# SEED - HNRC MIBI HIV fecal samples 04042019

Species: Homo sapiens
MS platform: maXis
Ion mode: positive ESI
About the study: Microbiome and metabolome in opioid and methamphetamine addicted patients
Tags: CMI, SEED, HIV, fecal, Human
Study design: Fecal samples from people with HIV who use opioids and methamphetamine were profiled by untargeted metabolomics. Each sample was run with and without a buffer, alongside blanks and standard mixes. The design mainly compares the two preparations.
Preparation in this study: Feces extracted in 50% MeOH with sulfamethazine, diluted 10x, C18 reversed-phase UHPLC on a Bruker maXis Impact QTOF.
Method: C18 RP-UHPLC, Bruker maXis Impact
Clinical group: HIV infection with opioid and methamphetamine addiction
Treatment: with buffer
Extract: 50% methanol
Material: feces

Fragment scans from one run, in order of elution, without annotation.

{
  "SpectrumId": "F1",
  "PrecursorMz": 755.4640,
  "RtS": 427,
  "MZ": [73.0310, 87.0451, 89.0604, 117.0922, 124.0825, 133.0872, 134.0897, 144.0769, 146.0943, 155.1015, 166.0931, 175.0962, 175.1341, 177.1145, 188.1033, 221.1390, 232.1303, 233.1911, 234.1937, 254.1425, 277.2176, 278.2252, 345.2360, 449.3033, 752.5105, 753.5295, 755.4636],
  "RelativeIntensity": [1, 2, 3, 2, 1, 6, 1, 1, 1, 1, 1, 1, 1, 4, 1, 1, 1, 1, 1, 1, 2, 1, 1, 1, 2, 1, 100]
}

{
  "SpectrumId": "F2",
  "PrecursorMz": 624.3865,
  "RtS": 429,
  "MZ": [477.9938, 540.0124, 558.0225, 622.0352, 624.3871],
  "RelativeIntensity": [5, 11, 4, 100, 31]
}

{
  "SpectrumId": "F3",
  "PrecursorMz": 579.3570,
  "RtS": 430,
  "MZ": [87.0450, 277.2196, 579.3564],
  "RelativeIntensity": [1, 1, 100]
}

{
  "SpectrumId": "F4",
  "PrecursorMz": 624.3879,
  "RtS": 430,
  "MZ": [477.9955, 540.0121, 558.0223, 622.0352, 624.3875],
  "RelativeIntensity": [4, 10, 4, 100, 16]
}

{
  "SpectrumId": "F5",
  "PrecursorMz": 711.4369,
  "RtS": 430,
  "MZ": [73.0296, 80.0560, 87.0452, 89.0601, 102.0685, 117.0919, 124.0816, 133.0870, 144.0780, 146.0937, 157.1213, 166.0916, 168.1094, 175.1344, 177.1134, 188.1047, 190.1197, 199.1305, 221.1403, 232.1329, 233.1873, 254.1437, 277.2198, 371.2397, 393.2176, 429.2860, 708.4901, 711.4370],
  "RelativeIntensity": [2, 1, 2, 7, 3, 5, 4, 15, 2, 2, 2, 5, 2, 3, 9, 3, 1, 1, 2, 1, 3, 1, 2, 1, 1, 2, 2, 100]
}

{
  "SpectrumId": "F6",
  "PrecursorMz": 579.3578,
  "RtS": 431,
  "MZ": [89.0606, 177.1149, 277.2205, 579.3573],
  "RelativeIntensity": [1, 1, 1, 100]
}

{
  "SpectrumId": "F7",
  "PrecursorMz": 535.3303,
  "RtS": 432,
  "MZ": [87.0449, 197.0812, 423.2060, 535.3304],
  "RelativeIntensity": [1, 1, 1, 100]
}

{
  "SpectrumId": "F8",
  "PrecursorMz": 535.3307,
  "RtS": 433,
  "MZ": [133.0857, 233.1904, 343.2228, 423.2040, 535.3307],
  "RelativeIntensity": [1, 1, 1, 1, 100]
}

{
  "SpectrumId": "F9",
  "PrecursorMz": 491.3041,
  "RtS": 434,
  "MZ": [153.0535, 169.0490, 198.0864, 228.1004, 230.0785, 241.1046, 343.2241, 379.1746, 474.3081, 491.3039],
  "RelativeIntensity": [1, 1, 1, 1, 1, 1, 1, 1, 1, 100]
}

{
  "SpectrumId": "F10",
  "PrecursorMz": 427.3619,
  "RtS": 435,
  "MZ": [85.0271, 109.1009, 137.0979, 165.0922, 166.0944, 177.0901, 205.1239, 206.1298, 337.2060, 355.2224, 356.2225, 373.2300],
  "RelativeIntensity": [4, 4, 5, 100, 14, 3, 7, 4, 5, 8, 7, 5]
}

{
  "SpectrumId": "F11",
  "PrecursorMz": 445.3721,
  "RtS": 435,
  "MZ": [87.0449, 95.0852, 109.0455, 137.0974, 165.0923, 166.0963],
  "RelativeIntensity": [4, 4, 10, 5, 100, 11]
}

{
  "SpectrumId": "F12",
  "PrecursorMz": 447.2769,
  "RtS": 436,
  "MZ": [109.0458, 165.0925, 166.0960, 335.1494, 361.1337, 447.2764],
  "RelativeIntensity": [3, 44, 4, 1, 1, 100]
}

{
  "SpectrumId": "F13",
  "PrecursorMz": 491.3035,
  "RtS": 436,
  "MZ": [111.0422, 153.0520, 169.0501, 198.0876, 241.1026, 343.2276, 379.1770, 474.3092, 475.3114, 491.3038],
  "RelativeIntensity": [1, 1, 1, 1, 1, 1, 1, 2, 1, 100]
}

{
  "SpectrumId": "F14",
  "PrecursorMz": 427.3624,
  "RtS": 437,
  "MZ": [87.0449, 109.1014, 121.0665, 137.0949, 165.0926, 166.0962, 205.1236, 337.2112, 373.2304],
  "RelativeIntensity": [10, 4, 7, 6, 100, 15, 10, 5, 3]
}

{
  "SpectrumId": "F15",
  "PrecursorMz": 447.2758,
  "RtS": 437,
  "MZ": [109.0455, 137.0956, 165.0925, 166.0947, 205.1219, 335.1496, 361.1309, 447.2759],
  "RelativeIntensity": [7, 2, 42, 3, 2, 3, 1, 100]
}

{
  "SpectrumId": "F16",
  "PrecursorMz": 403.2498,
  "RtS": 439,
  "MZ": [129.0192, 139.0030, 157.0130, 157.0623, 185.0814, 293.1357, 311.2985, 343.2260, 344.2290, 403.2490],
  "RelativeIntensity": [6, 3, 2, 2, 2, 2, 2, 9, 2, 100]
}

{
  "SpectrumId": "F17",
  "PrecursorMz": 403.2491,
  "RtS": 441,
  "MZ": [129.0201, 185.0791, 291.1201, 311.2943, 343.2267, 403.2495],
  "RelativeIntensity": [7, 5, 4, 3, 10, 100]
}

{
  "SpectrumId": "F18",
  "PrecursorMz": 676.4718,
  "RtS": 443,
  "MZ": [87.0449, 89.0607, 101.0606, 102.0671, 113.0595, 115.0772, 117.0920, 124.0816, 131.0715, 133.0870, 144.0786, 165.0904, 166.0912, 168.1055, 175.1345, 177.1129, 188.1044, 210.1185, 221.1410, 232.1290, 233.1921, 277.2168, 278.2231, 321.2441, 375.2032, 481.2695, 525.2842, 676.4694],
  "RelativeIntensity": [11, 51, 100, 12, 6, 7, 20, 19, 5, 72, 16, 7, 11, 5, 13, 32, 11, 8, 10, 7, 27, 24, 7, 6, 7, 5, 6, 48]
}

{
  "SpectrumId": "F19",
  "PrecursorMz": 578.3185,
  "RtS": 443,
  "MZ": [89.0614, 124.0821, 133.0843, 146.0967, 165.0919, 177.1169, 209.1211, 232.1300, 233.1944, 243.1223, 259.2076, 277.2173, 433.2371, 519.3395, 520.3274, 521.3362, 575.3824, 576.3859, 576.4198, 578.3207],
  "RelativeIntensity": [3, 1, 3, 1, 1, 1, 1, 1, 2, 1, 1, 1, 1, 5, 1, 1, 1, 1, 1, 100]
}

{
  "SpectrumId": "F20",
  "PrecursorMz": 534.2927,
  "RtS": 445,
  "MZ": [89.0607, 109.0469, 121.0653, 128.9540, 133.0841, 186.0924, 209.1194, 233.1922, 277.2177, 422.1705, 457.3526, 475.3068, 476.3222, 531.3954, 532.3888, 534.2923],
  "RelativeIntensity": [1, 2, 1, 1, 1, 1, 1, 2, 2, 1, 1, 3, 2, 3, 1, 100]
}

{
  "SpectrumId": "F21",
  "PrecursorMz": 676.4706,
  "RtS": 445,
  "MZ": [73.0307, 87.0455, 89.0607, 101.0607, 102.0677, 115.0759, 117.0921, 124.0820, 131.0716, 133.0871, 144.0780, 146.0947, 149.0873, 157.1233, 166.0905, 175.0980, 175.1362, 177.1141, 188.1044, 199.0974, 210.1219, 221.1346, 233.1849, 277.2191, 278.2231, 331.1757, 525.2937, 676.4713],
  "RelativeIntensity": [19, 23, 77, 74, 31, 10, 42, 26, 16, 100, 25, 13, 12, 14, 10, 11, 20, 67, 23, 15, 14, 12, 17, 27, 12, 11, 9, 39]
}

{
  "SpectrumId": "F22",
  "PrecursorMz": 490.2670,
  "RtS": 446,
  "MZ": [133.0855, 155.0673, 431.2810, 432.2852, 487.3629, 490.2641],
  "RelativeIntensity": [1, 1, 5, 2, 4, 100]
}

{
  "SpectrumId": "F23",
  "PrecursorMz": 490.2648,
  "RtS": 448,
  "MZ": [137.1324, 227.1266, 378.1349, 431.2859, 432.2863, 474.3164, 487.3651, 488.3716, 490.2643],
  "RelativeIntensity": [2, 2, 3, 6, 3, 2, 14, 8, 100]
}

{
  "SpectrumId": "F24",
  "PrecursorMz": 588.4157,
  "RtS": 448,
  "MZ": [87.0450, 89.0608, 101.0607, 117.0935, 121.0658, 124.0819, 133.0880, 145.0879, 147.0789, 149.0976, 165.0927, 177.1106, 177.1311, 233.1922, 234.1966, 277.2164, 278.2237, 371.2387, 558.0161, 588.4179],
  "RelativeIntensity": [8, 14, 100, 8, 12, 11, 16, 6, 9, 8, 10, 9, 6, 24, 7, 25, 10, 7, 17, 25]
}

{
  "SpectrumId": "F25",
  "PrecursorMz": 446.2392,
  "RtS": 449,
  "MZ": [109.0457, 110.0467, 165.0904, 361.1389, 387.2575, 443.3371, 444.3567, 446.2401],
  "RelativeIntensity": [92, 10, 19, 8, 5, 17, 9, 100]
}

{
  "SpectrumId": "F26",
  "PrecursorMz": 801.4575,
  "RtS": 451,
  "MZ": [69.0349, 89.0605, 113.0610, 133.0874, 164.1087, 227.0503, 254.2139, 255.2167, 392.2054, 409.2215, 494.3105, 645.4120, 646.4131, 647.4156],
  "RelativeIntensity": [10, 4, 19, 6, 4, 4, 100, 15, 4, 8, 5, 66, 27, 9]
}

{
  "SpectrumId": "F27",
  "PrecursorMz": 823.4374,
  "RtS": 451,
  "MZ": [73.0295, 87.0449, 89.0614, 102.0676, 109.0463, 113.0631, 115.0763, 116.0791, 117.0908, 124.0807, 133.0873, 149.0992, 177.1142, 210.1168, 221.1432, 233.1937, 254.2149, 277.2224, 392.2029, 421.1701, 445.1706, 463.1777, 464.1817, 646.4220, 647.4192, 667.3968, 821.4315, 823.4388],
  "RelativeIntensity": [1, 1, 2, 1, 1, 2, 5, 1, 2, 1, 5, 1, 3, 1, 2, 1, 1, 2, 1, 1, 1, 1, 1, 1, 1, 2, 1, 100]
}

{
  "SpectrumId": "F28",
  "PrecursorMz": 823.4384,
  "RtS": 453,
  "MZ": [89.0607, 113.0624, 115.0763, 117.0924, 124.0823, 131.0767, 133.0869, 135.0932, 144.0787, 146.0923, 157.1223, 165.0919, 168.1057, 175.1359, 177.1146, 188.1065, 193.1114, 210.1168, 233.1776, 235.7943, 254.2112, 277.2154, 393.2157, 463.1748, 464.1860, 571.2377, 648.3806, 823.4379],
  "RelativeIntensity": [7, 2, 5, 6, 4, 1, 8, 1, 2, 2, 2, 2, 1, 2, 6, 2, 2, 2, 5, 2, 2, 2, 1, 2, 2, 1, 1, 100]
}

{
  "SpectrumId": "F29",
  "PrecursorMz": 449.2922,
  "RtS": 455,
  "MZ": [91.0547, 109.0455, 110.0507, 165.0588, 165.0920, 166.0959, 446.2389, 447.3129, 449.2948],
  "RelativeIntensity": [4, 4, 6, 5, 7, 8, 14, 22, 100]
}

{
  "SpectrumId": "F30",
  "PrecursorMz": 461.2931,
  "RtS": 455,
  "MZ": [127.0362, 142.0620, 144.0370, 165.0901, 208.0457, 223.0665, 225.0436, 226.0457, 281.0587, 299.0649, 341.3099, 375.2191, 405.2625, 444.2643, 461.2927],
  "RelativeIntensity": [3, 2, 3, 4, 7, 3, 8, 3, 6, 9, 4, 5, 6, 8, 100]
}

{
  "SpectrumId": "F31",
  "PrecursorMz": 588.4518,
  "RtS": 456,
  "MZ": [89.0616, 102.0725, 121.0663, 128.9541, 133.0868, 147.0846, 163.1124, 165.0910, 175.1139, 177.1282, 178.1313, 205.1586, 221.1566, 233.1903, 277.2147, 333.2832, 335.2940, 515.3612, 538.3070, 558.0266, 571.4271],
  "RelativeIntensity": [52, 23, 33, 23, 100, 29, 23, 24, 45, 49, 24, 57, 37, 83, 42, 63, 22, 22, 20, 22, 30]
}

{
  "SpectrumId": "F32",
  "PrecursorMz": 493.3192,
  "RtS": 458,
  "MZ": [177.1182, 357.2830, 491.3469, 493.3192],
  "RelativeIntensity": [4, 6, 11, 100]
}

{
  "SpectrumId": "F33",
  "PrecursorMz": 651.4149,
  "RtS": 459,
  "MZ": [80.0555, 89.0616, 102.0678, 115.0773, 117.0933, 118.0958, 124.0795, 133.0870, 144.0768, 155.0997, 157.1246, 159.1028, 165.0844, 166.0911, 168.1080, 175.1354, 177.0901, 177.1136, 188.1081, 199.0965, 210.1131, 221.1397, 232.1283, 277.0963, 371.2451, 429.2887, 508.5226, 651.4156],
  "RelativeIntensity": [5, 18, 4, 4, 5, 3, 3, 18, 9, 3, 3, 2, 2, 9, 2, 4, 2, 9, 2, 3, 2, 3, 5, 3, 3, 2, 5, 100]
}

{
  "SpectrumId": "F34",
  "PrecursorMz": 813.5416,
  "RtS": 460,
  "MZ": [89.0611, 90.0624, 115.0759, 117.0904, 124.0804, 128.9530, 133.0871, 144.0794, 177.1144, 178.1145, 201.1117, 210.1179, 233.1819, 265.1646, 326.3047, 333.2801, 550.5222, 552.5427, 553.5397, 809.6024, 810.5795, 813.5435],
  "RelativeIntensity": [2, 1, 1, 1, 1, 1, 3, 1, 2, 1, 1, 1, 1, 1, 1, 1, 1, 3, 1, 1, 2, 100]
}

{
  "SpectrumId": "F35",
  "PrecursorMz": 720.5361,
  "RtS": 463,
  "MZ": [89.0609, 102.0687, 117.0922, 121.0658, 124.0826, 133.0870, 144.0769, 146.0943, 165.0939, 166.0914, 175.0975, 175.1350, 177.1150, 209.1182, 221.1487, 233.1884, 254.1446, 265.1681, 277.2184, 289.2529, 333.2834, 535.3097, 591.3810, 592.3821, 647.4479, 648.4456, 703.5047, 720.5347],
  "RelativeIntensity": [40, 8, 25, 7, 17, 100, 16, 6, 10, 14, 7, 10, 36, 7, 15, 16, 9, 9, 16, 9, 14, 7, 20, 6, 12, 7, 11, 35]
}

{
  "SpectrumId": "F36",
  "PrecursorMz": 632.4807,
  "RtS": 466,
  "MZ": [87.0453, 89.0610, 117.0922, 121.0660, 124.0814, 133.0867, 144.0764, 147.0804, 165.0911, 166.0950, 175.1346, 177.1149, 188.1047, 191.1074, 203.1441, 209.1193, 221.1546, 233.1928, 265.1782, 277.2201, 333.2806, 447.2616, 448.2682, 503.3315, 559.3904, 560.3955, 615.4547, 632.4753],
  "RelativeIntensity": [11, 60, 24, 18, 25, 100, 14, 24, 39, 9, 13, 60, 10, 9, 9, 24, 26, 22, 10, 39, 19, 36, 26, 40, 38, 20, 21, 28]
}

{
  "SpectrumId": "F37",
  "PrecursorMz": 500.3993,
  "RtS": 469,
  "MZ": [89.0594, 121.0663, 133.0875, 165.0935, 177.1225, 209.1215, 233.1975, 277.2199, 315.1849, 316.1877, 427.3071, 441.2205, 498.3375],
  "RelativeIntensity": [24, 68, 55, 50, 18, 16, 29, 17, 100, 19, 16, 13, 9]
}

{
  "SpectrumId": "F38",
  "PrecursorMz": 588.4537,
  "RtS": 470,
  "MZ": [89.0611, 101.0983, 121.0661, 133.0873, 147.0797, 165.0930, 166.0977, 177.1148, 209.1210, 221.1509, 233.1908, 277.2193, 278.2284, 315.1843, 333.2833, 359.2132, 403.2365, 404.2363, 459.2971, 460.2972, 515.3664, 516.3718, 555.3637, 558.0203, 571.4324, 585.3550, 586.3620, 588.4551],
  "RelativeIntensity": [100, 13, 30, 49, 22, 56, 14, 75, 26, 16, 23, 42, 14, 21, 16, 12, 73, 26, 59, 25, 27, 24, 12, 18, 12, 24, 18, 12]
}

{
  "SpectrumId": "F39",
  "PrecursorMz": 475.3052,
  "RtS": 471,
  "MZ": [251.0508, 307.1135, 363.1768, 364.1798, 475.3078],
  "RelativeIntensity": [27, 22, 33, 5, 100]
}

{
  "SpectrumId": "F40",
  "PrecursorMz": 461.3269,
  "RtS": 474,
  "MZ": [165.0919, 337.2094, 341.3043, 405.2668, 461.3280],
  "RelativeIntensity": [23, 3, 3, 4, 100]
}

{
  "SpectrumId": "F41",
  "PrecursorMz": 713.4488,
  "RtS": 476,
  "MZ": [80.0557, 87.0455, 89.0608, 102.0701, 117.0928, 124.0822, 131.0733, 133.0863, 134.0884, 144.0780, 146.0941, 157.1237, 166.0908, 168.1105, 175.1349, 177.1124, 178.1174, 188.1080, 191.7686, 210.1163, 221.1372, 232.1300, 233.1763, 254.1453, 265.1611, 313.2005, 429.2822, 713.4500],
  "RelativeIntensity": [11, 15, 36, 17, 33, 17, 6, 57, 9, 22, 10, 9, 21, 10, 22, 49, 6, 10, 9, 11, 12, 9, 8, 7, 9, 9, 6, 100]
}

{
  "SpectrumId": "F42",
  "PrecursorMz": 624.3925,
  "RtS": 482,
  "MZ": [477.9948, 540.0104, 558.0217, 622.0355, 624.3908],
  "RelativeIntensity": [5, 11, 4, 100, 6]
}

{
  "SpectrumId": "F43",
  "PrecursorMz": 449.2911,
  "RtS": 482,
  "MZ": [337.1602, 446.2761, 447.2757, 449.2913],
  "RelativeIntensity": [4, 16, 7, 100]
}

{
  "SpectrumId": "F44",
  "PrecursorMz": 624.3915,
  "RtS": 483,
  "MZ": [393.9752, 475.9973, 477.9942, 540.0109, 558.0222, 622.0350, 624.3920],
  "RelativeIntensity": [3, 3, 5, 12, 4, 100, 5]
}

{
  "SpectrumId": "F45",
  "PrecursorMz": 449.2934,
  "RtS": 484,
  "MZ": [109.0446, 165.0927, 166.0920, 337.1641, 449.2941],
  "RelativeIntensity": [13, 13, 5, 6, 100]
}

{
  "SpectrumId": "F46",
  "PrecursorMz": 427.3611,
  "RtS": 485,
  "MZ": [128.9557, 149.0964, 165.0919, 166.0952, 177.0898, 189.1304, 191.1046, 203.1068, 205.1238, 206.1284, 219.1409, 427.3634],
  "RelativeIntensity": [8, 12, 100, 7, 10, 5, 10, 10, 15, 6, 5, 5]
}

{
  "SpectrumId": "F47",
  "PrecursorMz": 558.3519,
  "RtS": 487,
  "MZ": [80.9501, 133.0874, 146.0939, 170.0929, 558.3480],
  "RelativeIntensity": [5, 6, 5, 5, 100]
}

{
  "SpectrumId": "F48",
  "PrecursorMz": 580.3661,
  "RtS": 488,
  "MZ": [133.0863, 580.3649],
  "RelativeIntensity": [15, 100]
}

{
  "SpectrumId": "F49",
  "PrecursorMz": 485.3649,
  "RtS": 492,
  "MZ": [362.0902, 467.3539, 482.3705, 483.3815, 485.3646],
  "RelativeIntensity": [2, 2, 3, 13, 100]
}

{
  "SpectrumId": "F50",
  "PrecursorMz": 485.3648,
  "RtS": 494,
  "MZ": [467.3542, 483.3447, 483.3810, 485.3655],
  "RelativeIntensity": [3, 4, 7, 100]
}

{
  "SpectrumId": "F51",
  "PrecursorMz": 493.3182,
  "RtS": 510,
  "MZ": [112.0374, 292.1886, 293.1913, 421.3305, 493.3170],
  "RelativeIntensity": [4, 25, 3, 6, 100]
}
